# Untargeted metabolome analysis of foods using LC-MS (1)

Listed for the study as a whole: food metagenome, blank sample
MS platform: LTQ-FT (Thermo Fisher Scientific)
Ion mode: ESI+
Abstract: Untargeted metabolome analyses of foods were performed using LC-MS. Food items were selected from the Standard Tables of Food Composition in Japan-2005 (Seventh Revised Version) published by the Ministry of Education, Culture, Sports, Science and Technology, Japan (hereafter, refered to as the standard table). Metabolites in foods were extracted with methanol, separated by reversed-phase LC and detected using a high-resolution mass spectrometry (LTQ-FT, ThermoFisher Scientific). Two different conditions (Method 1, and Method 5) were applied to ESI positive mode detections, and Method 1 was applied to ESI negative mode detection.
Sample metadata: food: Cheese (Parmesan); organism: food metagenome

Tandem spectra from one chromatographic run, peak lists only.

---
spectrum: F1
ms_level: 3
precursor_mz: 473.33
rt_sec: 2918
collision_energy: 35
MZ: [194.931,217.055,245.125,263.221,279.172,342.258,358.166,360.316,376.242,386.326,427.277,455.374]
intensity: [7,8,41,3,26,31,5,67,100,7,10,19]

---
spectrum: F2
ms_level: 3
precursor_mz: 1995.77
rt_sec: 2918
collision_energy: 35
MZ: [1899.976,1925.068,1929.391,1936.863,1940.161,1942.004,1946.850,1948.978,1951.107,1952.554,1953.406,1954.611,1955.230,1956.626,1961.241,1965.884,1971.593,1974.300,1976.555,1979.631,1982.112,1991.603]
intensity: [10,11,25,11,100,36,19,10,44,17,14,11,31,12,19,23,16,12,70,22,13,13]

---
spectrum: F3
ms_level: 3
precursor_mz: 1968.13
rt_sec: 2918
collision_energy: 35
MZ: [1851.076,1874.082,1898.312,1902.671,1912.263,1921.814,1923.703,1929.003,1933.390,1935.463,1941.266,1943.265,1944.219,1948.295,1949.986,1954.669,1957.201,1958.128,1959.365,1960.583,1963.326,1964.471]
intensity: [24,49,23,58,31,20,23,53,49,42,68,100,66,41,80,53,24,33,48,43,38,72]

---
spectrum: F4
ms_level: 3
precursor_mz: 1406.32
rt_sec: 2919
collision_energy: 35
MZ: [534.857,561.140,659.104,691.685,1236.795,1307.799,1332.547]
intensity: [6,12,13,7,8,100,20]

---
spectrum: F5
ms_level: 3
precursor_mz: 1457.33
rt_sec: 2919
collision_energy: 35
MZ: [649.499]
intensity: [100]

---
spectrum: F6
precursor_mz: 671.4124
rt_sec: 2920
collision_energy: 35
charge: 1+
MZ: [473.365]
intensity: [100]

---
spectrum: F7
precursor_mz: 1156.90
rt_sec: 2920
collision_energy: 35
MZ: [548.499,610.157,673.536,708.337,794.564,878.000,890.707,897.023,930.485,968.556,983.461,1025.827,1048.052,1076.272,1094.596,1104.001,1118.340,1124.121,1131.737,1133.233,1134.083,1139.871]
intensity: [40,35,26,44,40,28,32,100,32,72,35,73,36,32,23,67,83,56,34,46,60,70]

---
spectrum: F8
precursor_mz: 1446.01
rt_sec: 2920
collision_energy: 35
MZ: [1094.849,1151.609,1152.927,1226.454,1235.102,1237.648,1283.308,1287.689,1380.779,1381.974,1383.171,1386.434,1390.397,1398.205,1403.908,1406.333,1413.443,1416.673,1417.677,1418.403,1421.802,1424.706]
intensity: [20,33,14,15,17,35,25,82,14,23,31,29,28,15,30,55,17,100,17,24,23,81]

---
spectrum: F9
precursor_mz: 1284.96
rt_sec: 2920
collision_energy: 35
MZ: [600.309,664.974,772.082,876.615,915.831,956.798,1069.685,1078.859,1232.492]
intensity: [30,14,12,25,14,34,100,21,72]

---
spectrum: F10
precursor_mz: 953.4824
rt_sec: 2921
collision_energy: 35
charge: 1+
MZ: [392.281,413.385,437.336,463.307,489.251,557.388,560.573,562.315,582.337,664.268,681.397,688.590,705.313,709.401,720.251,800.546,806.581,865.515,874.663,917.626,934.639,939.480]
intensity: [12,8,4,4,55,8,42,16,6,7,24,7,4,100,11,5,8,6,7,8,11,9]

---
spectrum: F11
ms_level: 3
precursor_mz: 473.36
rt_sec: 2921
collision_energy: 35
MZ: [194.941,217.172,245.127,263.235,279.155,342.256,358.141,360.234,376.263,386.259,427.401,455.414]
intensity: [6,10,41,2,23,36,3,74,100,5,7,16]

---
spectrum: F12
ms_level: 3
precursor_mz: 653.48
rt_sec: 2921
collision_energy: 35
MZ: [342.293,359.597,386.562,427.545,455.404,522.533,526.172,538.226,554.492,608.495,621.144,625.649,635.713]
intensity: [7,14,3,5,38,16,12,6,100,3,3,51,5]

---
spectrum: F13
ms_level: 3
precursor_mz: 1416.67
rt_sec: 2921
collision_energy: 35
MZ: [912.811,1255.869,1324.577,1345.937,1349.345]
intensity: [38,22,56,100,56]

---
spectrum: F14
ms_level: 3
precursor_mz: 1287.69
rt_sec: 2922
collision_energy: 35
MZ: [600.471,714.758,719.026,906.369,952.878,969.572,1009.228,1018.526,1046.433,1104.680,1157.685,1183.333,1234.959,1235.583,1255.611,1264.157]
intensity: [15,21,29,10,8,14,26,19,100,5,29,50,89,10,49,53]

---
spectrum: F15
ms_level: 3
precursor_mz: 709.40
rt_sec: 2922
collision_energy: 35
MZ: [245.238,316.155,392.035,396.860,409.319,436.898,437.528,511.137,516.618,517.521,534.238,539.332,544.355,562.283,567.279,610.338,612.296,636.306,638.466,664.589,681.564,691.419]
intensity: [4,5,4,6,9,15,3,8,5,6,3,14,4,23,17,36,4,5,7,22,100,33]

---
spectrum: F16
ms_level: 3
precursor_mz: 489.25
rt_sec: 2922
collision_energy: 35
MZ: [191.113,245.180,266.617]
intensity: [14,100,8]

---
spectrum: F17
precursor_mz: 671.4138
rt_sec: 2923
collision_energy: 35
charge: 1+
MZ: [473.366]
intensity: [100]

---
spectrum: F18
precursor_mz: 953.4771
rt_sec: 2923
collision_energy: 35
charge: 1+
MZ: [392.232,415.252,465.225,489.346,539.459,560.420,562.358,567.416,582.178,622.649,638.320,659.399,681.338,709.475,806.391,935.556]
intensity: [3,2,4,66,3,29,4,3,3,3,3,3,8,100,12,7]

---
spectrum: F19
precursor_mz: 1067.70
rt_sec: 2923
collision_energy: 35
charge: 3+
MZ: [1047.735,1148.147,1232.899,1257.465,1917.693,1931.019,1950.165,1951.992,1961.331,1964.848,1968.568,1972.759,1974.302,1975.065,1978.918,1982.023,1983.065,1987.191,1991.064,1993.141,1997.596,1998.602]
intensity: [11,12,16,17,21,18,19,20,90,54,35,16,15,24,17,25,21,17,11,100,24,36]

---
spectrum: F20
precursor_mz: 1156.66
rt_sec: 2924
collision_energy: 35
MZ: [890.664,896.560,911.814,968.151,1016.769,1025.835,1029.736,1032.792,1041.718,1046.121,1047.533,1052.533,1056.809,1065.112,1118.828,1121.776,1126.231,1127.134,1130.156,1133.383,1134.199,1138.842]
intensity: [100,60,12,33,19,29,15,15,36,13,33,12,11,14,18,15,18,28,24,28,33,22]

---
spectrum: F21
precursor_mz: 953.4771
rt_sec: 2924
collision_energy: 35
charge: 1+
MZ: [317.253,392.430,437.318,489.401,490.301,551.569,560.318,561.345,562.158,568.806,570.184,640.568,641.431,659.430,692.399,709.392,710.424,738.689,840.248,926.053,936.162,940.230]
intensity: [8,12,5,100,49,6,49,26,9,7,5,6,7,12,5,82,63,6,6,6,12,5]

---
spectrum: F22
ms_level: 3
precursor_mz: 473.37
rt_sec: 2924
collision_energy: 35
MZ: [195.116,217.103,245.151,263.164,279.241,342.231,358.221,360.325,376.241,386.330,404.301,427.339,455.343]
intensity: [3,8,36,3,27,35,4,69,100,3,2,7,19]

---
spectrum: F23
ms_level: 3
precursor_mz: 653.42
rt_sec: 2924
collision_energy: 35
MZ: [196.784,313.757,342.006,441.393,455.459,457.188,522.617,539.557,554.487,584.298,607.538,625.664,635.524]
intensity: [3,11,8,6,45,11,7,9,100,3,13,59,12]

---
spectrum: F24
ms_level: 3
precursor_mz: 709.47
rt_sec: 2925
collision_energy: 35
MZ: [245.135,392.241,409.360,420.451,435.309,437.338,465.256,511.453,517.403,539.454,544.487,551.412,562.374,565.456,567.333,610.293,622.272,638.408,640.413,664.324,681.377,691.328]
intensity: [3,14,8,6,7,9,16,10,10,13,10,4,14,3,25,47,3,29,3,31,100,52]

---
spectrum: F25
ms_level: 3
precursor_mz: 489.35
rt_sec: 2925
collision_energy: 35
MZ: [245.157,342.285]
intensity: [100,2]

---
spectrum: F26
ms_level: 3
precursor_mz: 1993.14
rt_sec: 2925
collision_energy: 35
MZ: [1833.923,1890.699,1901.670,1924.236,1925.533,1926.445,1928.854,1933.074,1940.927,1945.804,1946.656,1948.151,1958.939,1960.877,1961.603,1971.498,1974.088,1981.035,1983.746,1985.399,1990.127,1990.928]
intensity: [8,10,9,12,11,10,25,14,16,9,8,31,37,35,41,8,8,19,8,15,100,30]

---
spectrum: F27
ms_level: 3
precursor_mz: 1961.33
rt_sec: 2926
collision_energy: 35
MZ: [1852.645,1854.785,1862.588,1889.027,1893.783,1898.566,1900.631,1908.269,1914.936,1921.544,1922.897,1925.052,1934.994,1937.744,1939.480,1941.024,1942.395,1944.121,1949.781,1950.563,1953.497,1958.509]
intensity: [11,27,13,9,11,9,8,20,12,10,17,8,11,8,100,45,22,18,10,20,9,10]

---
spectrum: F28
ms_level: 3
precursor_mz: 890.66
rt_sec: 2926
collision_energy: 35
MZ: [537.555,557.571,583.380,664.126,748.840,816.987,828.655,878.154]
intensity: [32,4,20,16,6,7,100,6]

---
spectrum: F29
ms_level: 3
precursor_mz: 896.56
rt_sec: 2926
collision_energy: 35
MZ: [583.556,709.196,820.135,828.684]
intensity: [12,42,33,100]

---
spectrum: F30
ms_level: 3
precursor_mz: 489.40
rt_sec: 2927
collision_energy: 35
MZ: [245.165,246.160,471.277]
intensity: [100,9,7]

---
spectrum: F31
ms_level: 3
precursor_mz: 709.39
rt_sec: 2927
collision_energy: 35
MZ: [244.993,392.263,394.205,420.287,463.431,465.041,496.138,511.312,517.362,539.268,551.239,562.380,565.532,567.336,569.213,610.313,612.326,638.558,640.062,664.407,681.398,691.532]
intensity: [4,12,5,4,4,21,8,5,7,7,3,26,3,18,6,19,4,25,5,20,100,29]

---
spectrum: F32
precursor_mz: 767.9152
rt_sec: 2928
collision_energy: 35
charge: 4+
MZ: [491.321,702.089,722.367,726.883,735.603,755.369,778.967,806.429,860.435,935.865,968.844,1082.795,1132.099,1132.797,1167.707,1925.105,1961.323,1962.914,1976.786,1993.539,1998.088,1999.599]
intensity: [6,10,11,85,12,53,25,9,39,47,100,6,5,10,15,6,6,8,6,7,11,8]

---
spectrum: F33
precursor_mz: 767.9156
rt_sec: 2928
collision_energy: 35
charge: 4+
MZ: [726.898,755.275,779.051,860.437,935.953,968.741,1168.056,1855.869,1891.965,1914.749,1923.924,1932.790,1957.447,1959.764,1961.963,1969.923,1973.060,1975.634,1984.625,1986.380,1990.877,1998.411]
intensity: [25,12,22,19,14,50,19,18,15,15,24,13,16,28,17,18,100,14,75,13,14,13]

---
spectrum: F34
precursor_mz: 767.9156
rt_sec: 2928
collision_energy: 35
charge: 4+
MZ: [491.186,702.199,719.855,722.519,726.925,735.353,755.426,779.128,806.440,860.507,935.965,968.875,1082.960,1132.437,1167.669,1168.368,1923.996,1934.871,1957.199,1985.720,1991.980,1998.450]
intensity: [6,6,6,14,77,13,51,41,8,46,53,100,7,12,7,12,6,19,13,5,7,7]

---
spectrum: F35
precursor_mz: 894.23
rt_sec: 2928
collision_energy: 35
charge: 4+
MZ: [752.157,817.158,847.580,851.821,853.146,877.410,936.134,946.431,971.146,984.182,1017.177,1049.227,1060.167,1135.149,1944.003,1955.882,1963.099,1972.326,1974.842,1978.499,1982.467,1989.491]
intensity: [4,10,3,100,5,5,3,6,8,8,7,8,5,4,4,3,2,4,3,2,4,2]

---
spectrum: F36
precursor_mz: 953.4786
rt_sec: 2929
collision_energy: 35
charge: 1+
MZ: [392.277,465.233,489.323,496.334,539.274,560.410,562.453,567.270,610.407,638.441,659.303,664.529,681.434,709.412,806.343,935.422]
intensity: [5,4,70,2,3,26,3,6,2,4,8,2,12,100,7,7]

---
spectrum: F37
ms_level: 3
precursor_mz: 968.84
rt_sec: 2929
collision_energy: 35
MZ: [570.447,671.924,742.034,746.069,778.954,794.178,831.846,837.734,849.992,863.480,880.405,881.805,887.328,889.619,906.602,912.385,919.969,925.973,927.037,935.903,945.242,954.015]
intensity: [9,15,9,9,10,9,9,14,9,24,12,12,24,8,9,16,26,23,34,100,28,20]

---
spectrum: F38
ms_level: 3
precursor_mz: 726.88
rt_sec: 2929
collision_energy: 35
MZ: [217.212,298.300,315.992,326.380,387.198,425.612,471.784,514.199,542.327,543.162,570.156,623.870,624.580,641.068,673.456,674.102,694.788,702.196,703.549,712.844]
intensity: [3,14,2,6,6,18,4,4,12,7,6,23,25,13,53,5,5,100,8,26]

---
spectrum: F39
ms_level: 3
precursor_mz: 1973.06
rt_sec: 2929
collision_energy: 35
MZ: [1888.442,1891.235,1900.637,1916.262,1919.668,1925.710,1926.819,1930.865,1931.529,1939.690,1942.379,1947.494,1949.935,1951.166,1954.318,1957.510,1961.905,1962.781,1963.547,1964.897,1965.916,1970.634]
intensity: [100,12,10,10,8,8,6,6,10,32,14,11,8,5,5,13,18,27,5,5,8,12]

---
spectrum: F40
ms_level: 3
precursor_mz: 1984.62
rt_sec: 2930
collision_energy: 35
MZ: [1799.690,1868.622,1908.225,1913.748,1922.140,1930.409,1940.218,1945.007,1948.726,1951.271,1957.907,1959.208,1963.341,1966.864,1967.988,1968.648,1972.004,1973.335,1974.738,1977.767,1979.963,1981.323]
intensity: [15,24,41,32,16,54,35,28,42,31,20,27,100,16,37,87,15,38,37,19,14,25]

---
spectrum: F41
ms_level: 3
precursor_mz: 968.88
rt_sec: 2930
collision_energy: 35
MZ: [453.643,570.536,609.065,794.177,829.785,838.052,848.812,852.551,857.326,863.641,886.874,887.790,889.342,892.176,898.764,906.372,912.189,912.845,919.643,926.623,936.128,953.968]
intensity: [11,18,9,14,14,14,11,10,12,31,56,13,13,10,10,20,10,11,16,39,100,13]

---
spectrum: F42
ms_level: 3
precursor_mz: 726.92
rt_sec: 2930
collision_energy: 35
MZ: [227.192,245.202,298.199,326.326,471.308,472.306,518.937,542.216,565.834,566.971,570.346,571.432,614.503,624.528,641.351,663.454,669.924,673.103,679.167,679.933,702.076,712.805]
intensity: [14,7,11,16,37,11,15,38,8,8,25,6,10,13,19,7,19,19,8,9,100,35]

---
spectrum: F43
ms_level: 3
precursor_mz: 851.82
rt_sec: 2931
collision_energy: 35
MZ: [454.181,582.276,629.172,654.077,694.986,695.629,731.622,740.768,744.651,751.678,786.862,793.566,801.108,801.784,814.690,817.092,819.160,822.956,827.529,838.791,840.148,842.660]
intensity: [22,39,23,70,93,25,36,26,56,42,91,27,33,29,37,100,81,35,23,27,26,27]

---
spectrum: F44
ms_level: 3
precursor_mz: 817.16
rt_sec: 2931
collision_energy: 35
MZ: [244.914,260.314,326.447,375.169,389.966,532.917,590.614,629.694,638.886,686.834,687.494,689.538,694.859,695.529,702.688,717.392,731.884,751.893,760.718,785.750,800.021,808.706]
intensity: [15,14,7,7,8,9,9,7,7,37,5,7,100,19,19,15,10,45,8,5,10,10]

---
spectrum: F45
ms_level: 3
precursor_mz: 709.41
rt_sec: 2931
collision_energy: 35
MZ: [244.948,392.360,409.195,414.969,420.214,434.982,437.130,463.269,465.321,511.505,517.441,539.348,544.464,562.284,567.484,594.304,610.312,636.567,638.314,664.300,681.438,691.512]
intensity: [6,11,6,6,9,5,12,19,24,8,7,23,6,20,23,6,33,16,57,30,100,38]

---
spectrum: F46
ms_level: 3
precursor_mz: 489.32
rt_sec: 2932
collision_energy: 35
MZ: [245.142]
intensity: [100]

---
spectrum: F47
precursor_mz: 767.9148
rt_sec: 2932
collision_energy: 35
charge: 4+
MZ: [702.153,719.878,722.263,726.866,735.486,755.369,779.152,806.459,860.432,935.872,968.836,1083.021,1132.441,1168.061,1854.533,1922.424,1937.810,1957.168,1965.123,1974.425,1989.405,1999.585]
intensity: [8,6,11,85,14,55,31,10,47,55,100,9,18,19,5,6,7,35,6,8,6,11]

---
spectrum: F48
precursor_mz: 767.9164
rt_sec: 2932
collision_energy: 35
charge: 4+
MZ: [719.898,722.375,726.798,735.520,755.423,779.122,860.325,935.716,968.827,1132.575,1168.401,1859.587,1914.186,1921.133,1973.092,1975.425,1983.573,1989.338,1992.282,1994.399,1996.743,1997.727]
intensity: [10,21,64,11,48,71,43,44,100,24,15,10,8,10,44,25,18,11,30,13,28,27]

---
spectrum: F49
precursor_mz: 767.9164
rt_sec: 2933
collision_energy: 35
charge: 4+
MZ: [1902.783,1923.288,1932.967,1948.474,1949.404,1951.451,1954.645,1961.829,1970.396,1972.240,1975.574,1978.491,1982.600,1985.013,1987.274,1988.318,1990.013,1991.295,1992.694,1995.582,1996.854,1999.161]
intensity: [18,18,15,17,23,54,26,15,25,26,30,27,50,52,34,19,18,100,32,33,30,25]

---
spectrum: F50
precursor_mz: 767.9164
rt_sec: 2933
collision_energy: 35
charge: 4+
MZ: [702.290,719.974,722.415,726.905,735.395,755.455,779.159,806.404,851.118,860.464,861.101,935.937,968.941,1082.892,1132.648,1167.975,1960.410,1970.174,1975.055,1975.827,1997.650,1998.616]
intensity: [8,5,12,78,14,66,35,12,5,46,7,65,100,6,12,15,9,7,9,23,5,17]

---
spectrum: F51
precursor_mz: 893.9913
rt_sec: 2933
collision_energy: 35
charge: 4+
MZ: [738.970,751.958,789.807,817.018,817.787,847.407,851.972,877.633,935.547,946.261,946.887,971.332,975.869,984.136,1017.322,1049.342,1060.603,1135.217,1931.336,1974.918,1977.597,1980.663]
intensity: [3,2,2,6,4,3,100,4,3,3,3,6,4,3,4,6,3,3,3,2,5,4]

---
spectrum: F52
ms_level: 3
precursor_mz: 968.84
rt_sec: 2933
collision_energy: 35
MZ: [641.434,652.720,723.503,732.769,745.298,793.893,814.004,837.791,863.069,863.996,879.813,886.967,887.926,902.919,912.755,919.963,921.031,926.419,931.013,935.907,945.580,953.412]
intensity: [20,20,22,39,22,24,54,18,25,19,26,100,34,45,34,31,30,29,39,100,22,28]

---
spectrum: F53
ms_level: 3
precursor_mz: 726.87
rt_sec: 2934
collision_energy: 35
MZ: [288.393,316.197,326.299,342.346,471.297,527.555,542.216,551.187,570.180,626.819,628.171,641.737,652.939,669.896,673.266,684.371,701.911,707.170,708.459,711.375,713.036,716.623]
intensity: [3,6,7,6,29,5,41,5,20,6,8,5,5,12,13,7,100,9,5,4,28,7]

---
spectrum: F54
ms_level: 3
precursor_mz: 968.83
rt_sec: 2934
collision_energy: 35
MZ: [570.803,641.637,654.614,741.596,830.923,837.971,850.413,863.305,863.914,877.419,883.804,887.055,900.218,912.250,912.918,920.250,927.073,935.567,945.224,955.181,956.917,957.915]
intensity: [28,32,43,19,81,47,32,54,45,33,37,18,23,45,17,40,21,100,90,34,35,35]

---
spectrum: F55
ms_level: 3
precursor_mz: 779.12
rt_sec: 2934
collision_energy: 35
MZ: [416.914,457.288,622.292,637.727,667.478,717.070,722.432,724.826,730.355,746.456,755.708,763.915,769.804]
intensity: [20,13,9,31,34,100,73,12,38,33,42,9,85]

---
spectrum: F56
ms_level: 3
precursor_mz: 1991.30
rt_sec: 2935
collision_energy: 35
MZ: [1862.700,1871.380,1904.524,1918.820,1923.939,1929.650,1942.978,1947.443,1948.965,1955.179,1957.623,1964.424,1965.398,1966.292,1967.334,1969.365,1971.424,1977.861,1979.983,1982.302,1984.180,1986.157]
intensity: [41,16,34,16,18,49,19,17,50,26,96,18,18,50,19,37,25,32,18,26,100,28]

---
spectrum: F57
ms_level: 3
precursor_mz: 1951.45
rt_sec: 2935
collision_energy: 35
MZ: [1718.747,1864.087,1873.215,1889.994,1890.672,1899.655,1905.319,1909.642,1912.730,1914.539,1920.431,1924.231,1925.398,1927.736,1930.248,1931.475,1933.094,1938.777,1939.720,1940.431,1941.937,1943.351]
intensity: [20,44,19,20,58,19,16,67,18,23,31,32,18,14,100,95,25,74,31,16,14,56]

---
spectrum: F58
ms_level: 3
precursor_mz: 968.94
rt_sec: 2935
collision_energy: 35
MZ: [641.292,692.948,727.506,738.686,763.352,814.379,829.824,860.293,863.683,864.338,870.741,886.705,887.385,898.596,912.524,919.730,920.821,926.622,929.993,935.947,945.498,953.482]
intensity: [26,16,16,13,21,12,20,22,65,42,15,58,27,18,45,25,41,60,14,100,32,28]

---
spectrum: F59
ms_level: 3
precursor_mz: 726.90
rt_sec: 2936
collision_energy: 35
MZ: [227.201,245.358,326.161,471.403,472.741,537.955,542.486,564.140,570.512,613.474,647.718,663.836,669.974,677.998,679.913,697.869,702.148,710.453,711.258,712.931,715.268,717.346]
intensity: [12,7,21,17,4,4,24,6,26,6,4,23,16,6,13,14,100,6,13,61,8,18]

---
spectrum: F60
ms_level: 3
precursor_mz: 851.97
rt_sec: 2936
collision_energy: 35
MZ: [326.257,355.263,454.451,582.007,654.183,665.650,681.508,686.241,695.002,727.646,751.581,785.509,789.533,800.902,810.391,817.291,818.988,822.822,823.631,827.660,838.970,844.001]
intensity: [15,15,17,15,26,18,14,13,53,13,19,19,16,29,14,100,15,29,13,29,38,15]

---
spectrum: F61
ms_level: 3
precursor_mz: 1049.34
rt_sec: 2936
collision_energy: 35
MZ: [427.548,437.224,567.170,666.059,695.142,717.550,742.614,785.632,817.179,843.988,848.066,852.595,853.594,862.098,878.732,916.907,937.892,975.017,983.570,1005.693,1027.417,1034.587]
intensity: [16,15,34,77,100,27,17,22,65,57,85,42,20,99,13,26,68,33,50,27,53,11]

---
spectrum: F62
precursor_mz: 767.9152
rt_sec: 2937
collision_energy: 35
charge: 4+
MZ: [722.290,726.756,755.264,778.953,860.196,935.654,968.733,1167.947,1874.858,1923.861,1925.712,1939.718,1949.366,1967.112,1971.116,1978.857,1986.791,1991.968,1996.421,1997.274,1998.158,1999.768]
intensity: [6,27,24,14,20,16,31,6,4,18,7,7,4,4,11,4,4,6,4,100,6,4]

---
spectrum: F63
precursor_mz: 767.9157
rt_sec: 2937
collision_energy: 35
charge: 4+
MZ: [702.023,719.938,722.210,726.858,735.473,755.301,779.016,806.513,860.370,935.790,968.778,1167.991,1891.238,1951.138,1955.826,1968.038,1971.104,1977.006,1980.776,1991.789,1995.632,1998.575]
intensity: [8,9,14,97,13,50,38,13,53,62,100,20,12,8,8,11,8,19,11,12,27,9]
